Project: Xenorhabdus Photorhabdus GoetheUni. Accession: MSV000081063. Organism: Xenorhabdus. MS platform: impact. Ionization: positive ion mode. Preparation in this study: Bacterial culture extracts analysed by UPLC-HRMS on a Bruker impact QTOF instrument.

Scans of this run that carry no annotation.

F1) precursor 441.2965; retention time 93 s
mass/charge,Intensity
133.0233,1
133.0582,1
157.0827,8
158.9622,2
164.9320,1
185.0767,2
185.1621,1
185.9558,2
186.0779,1
213.0872,4
214.0949,2
230.1126,25
231.1180,4
245.0579,1
264.1344,1
289.1523,1
315.1568,4
316.1606,3
329.1866,2
356.2285,1
406.2018,2
441.2971,100

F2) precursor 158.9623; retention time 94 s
mass/charge,Intensity
95.0463,8
102.0440,5
103.0516,21
107.9522,6
111.9822,7
113.1021,7
113.8614,7
115.0524,16
117.0543,11
117.0719,14
118.9401,8
128.0577,10
128.9495,6
129.0542,21
129.9764,9
130.0649,42
131.0684,11
143.0736,13
144.0793,100
145.0240,7
145.0629,8
156.0635,8

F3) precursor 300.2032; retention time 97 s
mass/charge,Intensity
95.0828,5
110.0695,3
111.1155,2
112.0847,3
115.0874,2
130.0627,2
136.0600,3
144.0804,9
200.8122,2
228.1392,5
231.8295,2
245.1271,3
246.8373,3
257.2464,12
258.2509,3
280.8459,2
286.1967,13
286.8617,3
287.1491,2
294.8632,11
298.1161,4
300.2036,100

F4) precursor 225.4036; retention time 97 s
mass/charge,Intensity
95.0594,6
95.0827,9
97.0738,5
112.0855,31
113.0699,5
115.0852,10
117.0671,7
121.0636,6
132.0425,5
140.0801,7
143.0722,6
144.0798,100
145.0835,9
145.9288,8
156.9966,5
165.0561,9
177.1006,5
181.0970,13
210.8939,12
211.1089,7
214.8986,9
221.1494,5

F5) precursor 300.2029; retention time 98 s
mass/charge,Intensity
112.0842,3
136.0607,6
137.0642,3
144.0800,16
228.1376,4
231.8288,4
232.8287,3
240.2695,3
241.1641,2
245.1275,8
257.2449,7
274.8452,5
280.8539,2
282.2766,2
286.1971,15
287.1467,3
287.2006,3
287.2178,3
287.8686,2
294.8628,12
298.1682,2
300.2046,100

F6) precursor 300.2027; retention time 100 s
mass/charge,Intensity
98.0582,22
99.9598,6
109.0977,6
110.0696,18
112.0846,12
113.0693,6
115.0840,12
120.0778,13
125.0693,6
130.0674,5
136.0586,13
140.0803,7
144.0793,100
145.0837,10
164.0912,6
172.1117,8
175.0862,5
211.1484,6
217.1340,11
225.1711,9
245.1297,30
257.2469,5

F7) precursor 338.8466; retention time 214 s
mass/charge,Intensity
96.0785,6
110.0697,100
120.0789,19
129.1009,23
130.0511,8
130.0855,19
136.0757,5
143.1158,17
147.0743,9
147.1123,20
169.1356,5
171.1120,7
184.1099,5
217.1335,8
226.1302,8
226.1550,10
227.1397,5
233.1270,10
244.1290,24
244.1658,24
261.1219,6
266.1613,7

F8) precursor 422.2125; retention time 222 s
mass/charge,Intensity
110.0711,12
111.0714,5
127.1452,4
129.1003,12
136.0760,5
149.0225,100
150.0246,8
156.0749,6
166.0603,4
211.1438,11
213.1217,10
217.1170,9
232.0624,4
240.0932,6
244.1283,7
251.1491,6
256.1270,4
261.1024,4
293.1595,5
324.0990,4
379.2092,5
390.1954,4

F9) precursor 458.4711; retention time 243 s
mass/charge,Intensity
95.0827,18
101.0692,15
110.0701,41
116.0689,27
120.0793,26
129.1017,33
130.1046,28
147.1109,15
173.1286,22
175.1196,16
183.1108,26
183.1475,31
185.1650,18
199.1076,18
226.1192,15
229.1548,22
242.1203,17
244.1298,17
244.1644,17
245.1262,16
341.2215,17
458.4706,100

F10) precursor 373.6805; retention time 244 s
mass/charge,Intensity
101.1055,6
110.0696,7
120.0796,20
129.1006,21
130.0845,22
139.0851,14
147.1111,35
167.0815,74
168.0841,14
176.0380,6
178.0497,20
181.0959,6
195.0759,54
196.0797,8
217.1337,27
226.1538,14
244.1654,100
245.1275,13
245.1692,10
259.0743,16
264.1352,15
341.6830,6

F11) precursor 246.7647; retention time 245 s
mass/charge,Intensity
95.0834,69
98.0599,18
100.0736,13
103.0521,34
105.0434,14
109.0994,36
110.0683,13
112.0267,12
118.0639,26
120.0791,100
121.0623,14
123.1153,16
125.0693,12
130.0636,57
144.0794,32
149.0201,17
154.0724,62
160.0744,25
197.1041,12
215.0721,13
228.0596,13
230.1896,36

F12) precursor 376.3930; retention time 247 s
mass/charge,Intensity
95.0833,30
97.0990,8
109.0998,8
120.0794,14
129.1008,21
130.0846,25
139.0849,10
147.1112,40
167.0813,72
168.0832,8
178.0494,16
195.0764,60
196.0797,8
217.1336,33
226.1532,11
244.1653,100
245.1263,10
245.1700,13
259.0742,14
264.1345,17
341.6813,11
376.3934,75
